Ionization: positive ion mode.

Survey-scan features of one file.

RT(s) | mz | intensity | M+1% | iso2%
456 | 118.065 | 1.7e4 | - | -
456 | 734.568 | 1.5e4 | - | -
456 | 411.181 | 1.3e4 | 22 | -
456 | 184.072 | 1.2e4 | - | -
456 | 774.598 | 1.1e4 | - | -
456 | 794.598 | 8.5e3 | - | -
456 | 603.532 | 6.9e3 | 36 | -
456 | 744.576 | 6.6e3 | - | -
456 | 358.165 | 6.2e3 | - | -
456 | 813.683 | 5.8e3 | - | -
456 | 876.573 | 5.6e3 | 44 | -
456 | 128.061 | 5.4e3 | - | -
456 | 769.586 | 5.3e3 | 74 | -
456 | 577.519 | 5.3e3 | - | -
456 | 848.540 | 5.2e3 | 34 | -
456 | 203.180 | 5.0e3 | - | -
456 | 417.198 | 4.8e3 | - | -
456 | 675.432 | 4.7e3 | 40 | -
456 | 824.551 | 4.5e3 | - | -
456 | 249.185 | 4.4e3 | - | -
456 | 731.603 | 4.2e3 | - | -
456 | 793.548 | 4.1e3 | - | -
456 | 177.163 | 3.7e3 | - | -
456 | 836.608 | 3.6e3 | - | -
456 | 209.154 | 3.6e3 | - | -
456 | 346.272 | 3.3e3 | - | -
456 | 171.117 | 3.3e3 | - | -
456 | 802.520 | 3.2e3 | - | -
456 | 365.163 | 8.1e3 | - | -
456 | 851.555 | 6.7e3 | - | -
456 | 245.227 | 5.1e3 | - | -
456 | 223.170 | 3.7e3 | - | -
456 | 502.325 | 1.7e4 | 22 | -
456 | 752.537 | 5.1e3 | - | -
457 | 484.436 | 1.3e4 | 26 | -
457 | 510.448 | 5.1e3 | 33 | -
457 | 282.281 | 3.1e4 | 18 | -
457 | 313.272 | 1.4e4 | 20 | -
457 | 425.286 | 8.7e3 | 28 | -
457 | 504.344 | 4.6e3 | - | -
458 | 354.287 | 4.5e3 | - | -
458 | 740.483 | 4.0e3 | - | -
458 | 217.104 | 5.7e3 | - | -
459 | 229.142 | 4.7e3 | - | -
459 | 524.409 | 3.6e3 | 31 | -
459 | 506.492 | 3.3e3 | 40 | -
459 | 217.107 | 5.5e3 | - | -
459 | 633.517 | 4.1e3 | 40 | -
459 | 174.128 | 3.3e3 | - | -
460 | 387.182 | 3.0e4 | 20 | 30
460 | 369.209 | 2.3e4 | 19 | -
460 | 437.195 | 6.5e3 | 25 | -
460 | 752.525 | 4.6e3 | - | -
460 | 353.233 | 4.3e3 | - | -
460 | 280.098 | 3.6e3 | - | -
460 | 506.359 | 7.2e3 | 28 | -
460 | 354.334 | 6.4e3 | 27 | -
460 | 149.081 | 4.1e3 | - | -
460 | 336.326 | 3.9e3 | - | -
460 | 375.227 | 1.6e4 | - | -
461 | 182.962 | 6.8e3 | - | -
461 | 774.610 | 6.9e3 | - | -
461 | 790.565 | 6.2e3 | 44 | -
461 | 362.251 | 4.8e3 | - | -
461 | 689.408 | 3.8e3 | 42 | -
462 | 768.581 | 3.0e4 | 31 | 17
462 | 834.593 | 3.0e4 | - | -
462 | 281.247 | 2.6e4 | - | -
462 | 376.319 | 2.3e4 | 21 | -
462 | 725.830 | 1.6e4 | - | -
462 | 757.547 | 1.3e4 | - | -
462 | 118.065 | 1.3e4 | - | -
462 | 639.390 | 1.3e4 | 34 | 41
462 | 344.243 | 1.2e4 | 29 | 15
462 | 360.221 | 1.1e4 | - | -
462 | 818.601 | 1.1e4 | 40 | 24
462 | 742.535 | 9.6e3 | 31 | -
462 | 824.550 | 9.3e3 | 36 | -
462 | 740.556 | 8.5e3 | - | -
462 | 792.583 | 7.1e3 | - | -
462 | 341.162 | 7.1e3 | - | -
462 | 802.536 | 6.2e3 | - | -
462 | 303.218 | 5.9e3 | - | -
462 | 783.073 | 5.4e3 | - | -
462 | 828.551 | 5.0e3 | - | -
462 | 189.164 | 4.7e3 | - | -
462 | 461.187 | 4.5e3 | - | -
462 | 808.871 | 4.2e3 | - | -
462 | 161.132 | 4.2e3 | - | -
462 | 334.165 | 4.1e3 | - | -
462 | 830.563 | 4.0e3 | - | -
462 | 207.174 | 3.8e3 | - | -
462 | 689.399 | 3.5e3 | 46 | -
462 | 179.142 | 3.5e3 | - | -
462 | 163.147 | 3.5e3 | - | -
462 | 753.580 | 3.4e3 | - | -
462 | 780.837 | 3.3e3 | - | -
462 | 147.117 | 3.2e3 | - | -
462 | 796.583 | 2.7e4 | 34 | -
462 | 325.212 | 2.2e4 | 19 | -
462 | 766.569 | 2.0e4 | 28 | -
462 | 754.536 | 1.5e4 | 31 | -
462 | 361.234 | 1.5e4 | - | -
462 | 876.565 | 1.3e4 | 43 | -
462 | 778.537 | 1.3e4 | 35 | -
462 | 723.493 | 1.3e4 | - | -
462 | 246.228 | 1.2e4 | - | -
462 | 741.535 | 1.2e4 | - | -
462 | 794.589 | 1.2e4 | - | -
462 | 413.266 | 1.2e4 | - | -
462 | 666.480 | 1.2e4 | 28 | -
462 | 707.375 | 1.1e4 | 34 | 34
462 | 848.539 | 1.1e4 | 38 | -
462 | 793.548 | 9.4e3 | - | -
462 | 816.585 | 8.3e3 | 39 | -
462 | 724.513 | 8.3e3 | - | -
462 | 393.198 | 8.0e3 | 19 | -
462 | 878.582 | 6.8e3 | 35 | -
462 | 836.608 | 5.2e3 | - | -
462 | 175.147 | 4.8e3 | - | -
462 | 335.163 | 4.4e3 | - | -
462 | 764.547 | 4.3e3 | 45 | -
462 | 193.159 | 3.7e3 | - | -
462 | 849.538 | 3.7e3 | - | -
462 | 365.199 | 3.6e3 | - | -
462 | 721.476 | 3.5e3 | - | -
462 | 941.610 | 3.3e3 | 47 | -
462 | 767.571 | 4.1e3 | - | -
462 | 414.430 | 3.5e3 | - | -
463 | 494.317 | 7.5e3 | - | -
463 | 357.299 | 4.3e3 | - | -
464 | 236.070 | 3.6e3 | - | -
464 | 282.281 | 6.5e3 | - | -
464 | 308.295 | 4.5e3 | - | -
464 | 716.548 | 4.0e3 | - | -
464 | 546.487 | 9.7e3 | 35 | -
465 | 415.234 | 5.2e3 | - | -
465 | 353.266 | 3.8e3 | - | -
465 | 399.258 | 3.2e3 | - | -
466 | 672.525 | 5.8e3 | 32 | -
466 | 229.139 | 5.4e3 | - | -
467 | 628.500 | 7.6e3 | 34 | -
467 | 369.336 | 3.9e3 | 29 | -
468 | 728.562 | 3.7e3 | - | -
468 | 210.127 | 7.2e3 | 17 | -
468 | 554.320 | 6.4e3 | 31 | -
468 | 492.345 | 5.3e3 | - | -
468 | 560.416 | 3.5e3 | - | -
468 | 584.471 | 9.1e3 | 30 | -
468 | 104.106 | 7.5e3 | - | -
469 | 574.383 | 2.3e4 | 26 | -
469 | 217.107 | 7.1e3 | - | -
469 | 331.262 | 9.3e3 | - | -
469 | 387.182 | 5.2e3 | - | -
469 | 325.216 | 4.0e3 | 26 | -
469 | 375.227 | 6.8e3 | - | -
470 | 265.253 | 7.0e3 | - | -
470 | 339.289 | 1.5e4 | 21 | -
470 | 125.082 | 9.9e3 | - | -
470 | 379.282 | 9.8e3 | 20 | -
470 | 357.299 | 9.3e3 | 24 | -
470 | 540.447 | 9.3e3 | 27 | -
470 | 441.251 | 4.6e3 | 27 | -
470 | 362.237 | 3.7e3 | - | -
470 | 337.104 | 3.6e3 | - | -
470 | 558.352 | 1.7e4 | 28 | -
470 | 580.335 | 3.5e3 | - | -
471 | 218.151 | 3.3e3 | - | -
471 | 578.417 | 1.1e4 | 22 | -
471 | 496.419 | 6.2e3 | 30 | -
471 | 220.026 | 3.3e3 | - | -
471 | 351.229 | 7.3e3 | - | -
471 | 501.373 | 5.0e3 | 33 | -
471 | 600.397 | 4.9e3 | - | -
471 | 366.187 | 3.3e3 | - | -
472 | 363.182 | 2.6e4 | 21 | 34
472 | 345.210 | 5.8e3 | 24 | -
472 | 100.510 | 5.2e3 | - | -
472 | 766.566 | 5.0e3 | - | -
472 | 289.250 | 3.3e3 | - | -
472 | 165.990 | 1.1e4 | - | -
472 | 457.350 | 6.3e3 | 29 | -
472 | 744.578 | 5.4e3 | - | -
472 | 452.397 | 3.2e3 | - | -
473 | 559.130 | 2.6e4 | 45 | 29
473 | 91.505 | 1.5e4 | - | -
473 | 387.303 | 1.4e4 | 23 | -
473 | 371.102 | 1.0e4 | 34 | 20
473 | 355.068 | 8.0e3 | 38 | -
473 | 555.323 | 7.1e3 | 29 | -
473 | 433.270 | 3.6e3 | - | -
473 | 499.357 | 3.4e3 | - | -
473 | 512.502 | 2.6e4 | 32 | 6
473 | 473.264 | 5.2e3 | - | -
473 | 167.986 | 4.7e3 | - | -
473 | 91.008 | 3.2e3 | - | -
473 | 98.961 | 1.9e4 | - | -
474 | 69.994 | 3.4e3 | - | -
474 | 99.513 | 1.2e4 | - | -
474 | 100.957 | 7.2e3 | - | -
474 | 145.954 | 5.1e3 | - | -
475 | 280.095 | 4.1e3 | - | -
475 | 421.271 | 7.6e3 | 26 | -
475 | 142.988 | 7.2e3 | - | -
475 | 560.418 | 3.9e3 | - | -
475 | 610.184 | 4.5e3 | 55 | -
476 | 125.085 | 1.1e4 | - | -
476 | 217.104 | 8.0e3 | - | -
476 | 461.265 | 1.3e4 | - | -
476 | 560.410 | 3.5e3 | - | -
476 | 184.986 | 2.1e4 | - | -
476 | 428.335 | 9.5e3 | 24 | 10
476 | 284.910 | 3.7e3 | - | -
477 | 140.995 | 1.6e4 | - | -
477 | 143.959 | 1.1e4 | - | -
477 | 406.264 | 5.9e3 | - | -
477 | 813.687 | 4.2e3 | - | -
477 | 186.981 | 8.4e3 | - | -
477 | 472.363 | 8.6e3 | - | -
478 | 460.271 | 3.5e3 | - | -
479 | 473.300 | 1.3e4 | 24 | -
479 | 322.347 | 1.1e4 | 23 | -
479 | 516.577 | 6.9e3 | - | -
479 | 623.308 | 5.3e3 | 26 | -
479 | 550.281 | 4.7e3 | 32 | 51
479 | 236.073 | 4.6e3 | - | -
479 | 554.298 | 3.6e3 | - | -
479 | 494.763 | 8.2e3 | - | -
479 | 340.356 | 3.7e3 | - | -
479 | 536.407 | 6.5e3 | - | -
480 | 125.986 | 2.4e4 | - | -
480 | 284.296 | 1.6e4 | - | -
480 | 332.332 | 1.1e4 | - | -
480 | 316.934 | 5.0e3 | - | -
480 | 382.317 | 3.4e3 | - | -
480 | 100.112 | 3.3e3 | - | -
480 | 132.056 | 3.3e3 | - | -
481 | 111.020 | 6.3e3 | - | -
481 | 735.571 | 4.0e3 | - | -
481 | 770.613 | 3.6e3 | - | -
481 | 760.863 | 1.7e4 | - | -
481 | 746.600 | 1.4e4 | 37 | 18
481 | 333.277 | 1.3e4 | 21 | -
481 | 389.198 | 1.2e4 | 21 | 35
481 | 377.242 | 8.1e3 | - | -
481 | 564.340 | 8.0e3 | - | -
481 | 766.567 | 5.3e3 | - | -
481 | 865.523 | 5.1e3 | - | -
481 | 882.492 | 4.6e3 | - | -
481 | 775.614 | 3.7e3 | - | -
481 | 763.608 | 3.2e3 | - | -
481 | 489.361 | 8.2e3 | - | -
481 | 772.614 | 4.7e3 | - | -
481 | 478.364 | 3.7e3 | - | -
481 | 718.577 | 3.5e3 | 59 | 50
482 | 675.542 | 1.6e4 | 37 | -
482 | 540.339 | 6.8e3 | 20 | -
482 | 422.301 | 7.2e3 | 24 | -
482 | 813.684 | 4.9e3 | - | -
483 | 522.388 | 5.8e3 | 20 | -
484 | 229.139 | 7.0e3 | - | -
484 | 280.095 | 4.3e3 | - | -
485 | 498.489 | 1.5e4 | 30 | -
485 | 564.437 | 1.4e4 | 26 | -
485 | 744.576 | 5.1e3 | - | -
486 | 104.106 | 7.8e3 | - | -
486 | 553.364 | 4.1e3 | 30 | -
486 | 586.420 | 9.3e3 | 35 | -
486 | 893.557 | 5.9e3 | - | -
486 | 236.070 | 5.1e3 | - | -
486 | 779.545 | 3.7e3 | - | -
486 | 218.151 | 3.4e3 | - | -
486 | 867.542 | 2.5e4 | 38 | -
486 | 437.190 | 4.2e3 | - | -
486 | 466.532 | 3.7e3 | 37 | -
487 | 229.142 | 5.9e3 | - | -
487 | 540.535 | 1.5e4 | 34 | -
487 | 166.101 | 3.6e3 | - | -
488 | 546.392 | 1.5e4 | 28 | -
489 | 774.610 | 7.1e3 | - | -
489 | 568.373 | 6.6e3 | 37 | -
489 | 339.288 | 6.5e3 | 24 | -
489 | 581.367 | 3.1e4 | 26 | -
489 | 697.524 | 1.7e4 | 37 | 6
489 | 667.484 | 3.7e3 | 36 | -
489 | 702.558 | 3.6e3 | - | -
489 | 414.271 | 3.3e3 | - | -
489 | 796.585 | 3.0e4 | 33 | -
489 | 405.261 | 2.9e4 | - | -
489 | 778.537 | 2.6e4 | 33 | -
489 | 828.550 | 2.4e4 | 32 | -
489 | 766.571 | 2.3e4 | 29 | -
489 | 380.208 | 2.2e4 | 22 | 36
489 | 723.528 | 2.1e4 | 69 | -
489 | 625.392 | 2.1e4 | 31 | 6
489 | 754.536 | 2.0e4 | 29 | -
489 | 783.074 | 1.8e4 | - | -
489 | 794.593 | 1.6e4 | 25 | -
489 | 725.831 | 1.5e4 | - | -
489 | 265.253 | 1.5e4 | 22 | -
489 | 339.182 | 1.4e4 | 17 | 33
489 | 876.568 | 1.3e4 | 41 | -
489 | 818.601 | 1.2e4 | 39 | -
489 | 848.541 | 1.2e4 | 39 | -
489 | 835.665 | 1.1e4 | - | -
489 | 816.585 | 1.1e4 | 31 | -
489 | 792.585 | 9.4e3 | - | -
489 | 740.555 | 8.8e3 | - | -
489 | 790.564 | 8.5e3 | 27 | -
489 | 780.837 | 8.2e3 | - | -
489 | 830.565 | 7.4e3 | - | -
489 | 808.871 | 7.3e3 | - | -
489 | 854.564 | 7.3e3 | 39 | -
489 | 764.547 | 6.5e3 | 26 | -
489 | 793.549 | 5.8e3 | - | -
489 | 878.583 | 5.6e3 | 41 | -
489 | 872.538 | 5.6e3 | 31 | -
489 | 437.196 | 5.4e3 | 25 | -
489 | 836.608 | 5.4e3 | - | -
489 | 713.444 | 5.2e3 | - | -
489 | 483.246 | 5.2e3 | - | -
489 | 721.477 | 3.8e3 | - | -
489 | 802.520 | 3.2e3 | 33 | -
490 | 509.264 | 8.0e3 | 25 | -
490 | 752.523 | 7.7e3 | - | -
490 | 301.075 | 7.6e3 | 18 | -
490 | 820.524 | 4.4e3 | 35 | 78
490 | 327.228 | 4.0e3 | - | -
490 | 749.516 | 3.9e3 | - | -
490 | 866.530 | 3.6e3 | - | -
490 | 729.586 | 3.4e3 | - | -
490 | 701.558 | 6.9e3 | - | -
490 | 702.552 | 4.0e3 | - | -
490 | 750.539 | 3.4e3 | 59 | -
491 | 494.317 | 8.0e3 | - | -
492 | 199.188 | 7.2e3 | - | -
492 | 774.597 | 6.2e3 | - | -
492 | 590.450 | 5.1e3 | 35 | -
492 | 147.930 | 3.2e3 | - | -
493 | 612.438 | 3.6e3 | 35 | -
493 | 194.153 | 1.6e4 | - | -
493 | 383.204 | 9.4e3 | - | -
493 | 229.139 | 7.3e3 | - | -
493 | 293.282 | 4.4e3 | - | -
493 | 487.278 | 1.3e4 | - | -
493 | 681.576 | 5.3e3 | 43 | -
493 | 400.304 | 4.2e3 | - | -
493 | 752.535 | 3.9e3 | - | -
493 | 351.289 | 3.7e3 | - | -
494 | 197.172 | 2.1e4 | - | -
494 | 354.284 | 7.6e3 | - | -
494 | 451.317 | 2.0e4 | 23 | 5
494 | 651.566 | 5.5e3 | 44 | -
495 | 229.142 | 7.8e3 | - | -
495 | 236.070 | 4.9e3 | - | -
495 | 445.335 | 4.6e3 | - | -
496 | 447.286 | 7.2e3 | - | -
497 | 719.630 | 1.1e4 | 46 | 15
497 | 516.391 | 4.7e3 | - | -
497 | 472.364 | 8.4e3 | - | -
497 | 516.384 | 4.6e3 | - | -
497 | 512.503 | 2.9e4 | 31 | 5
498 | 428.335 | 8.6e3 | - | -
498 | 336.326 | 1.8e4 | 21 | -
498 | 319.299 | 3.3e3 | - | -
499 | 494.566 | 8.0e3 | 37 | -
499 | 280.095 | 4.4e3 | - | -
500 | 516.389 | 5.0e3 | - | -
502 | 149.081 | 5.4e3 | - | -
502 | 357.137 | 7.9e3 | - | -
502 | 280.098 | 4.1e3 | - | -
503 | 341.303 | 4.8e3 | - | -
503 | 312.091 | 4.5e3 | 17 | -
503 | 757.559 | 3.3e3 | - | -
503 | 534.392 | 3.2e3 | - | -
503 | 610.576 | 4.0e3 | 41 | -
503 | 248.055 | 4.1e3 | - | -
504 | 633.150 | 9.8e3 | 54 | 41
504 | 371.100 | 4.3e3 | 32 | 22
505 | 229.142 | 8.8e3 | - | -
505 | 247.167 | 5.5e3 | - | -
506 | 280.098 | 4.0e3 | - | -
506 | 299.140 | 7.0e3 | 18 | -
506 | 820.615 | 5.5e3 | 43 | 22
507 | 280.095 | 4.1e3 | - | -
508 | 776.588 | 8.4e3 | 34 | -
508 | 732.560 | 2.3e4 | 37 | -
508 | 737.515 | 6.2e3 | 44 | -
508 | 230.141 | 3.3e3 | - | -
509 | 567.380 | 2.0e4 | 27 | 9
509 | 415.334 | 4.6e3 | 28 | -
510 | 688.537 | 2.5e4 | 39 | 9
510 | 693.490 | 1.0e4 | - | -
510 | 593.398 | 4.6e3 | 34 | 17
510 | 284.297 | 1.6e4 | - | -
510 | 312.330 | 8.7e3 | - | -
510 | 366.377 | 4.5e3 | - | -
510 | 316.931 | 3.6e3 | - | -
511 | 406.262 | 5.0e3 | - | -
511 | 515.358 | 3.6e3 | - | -
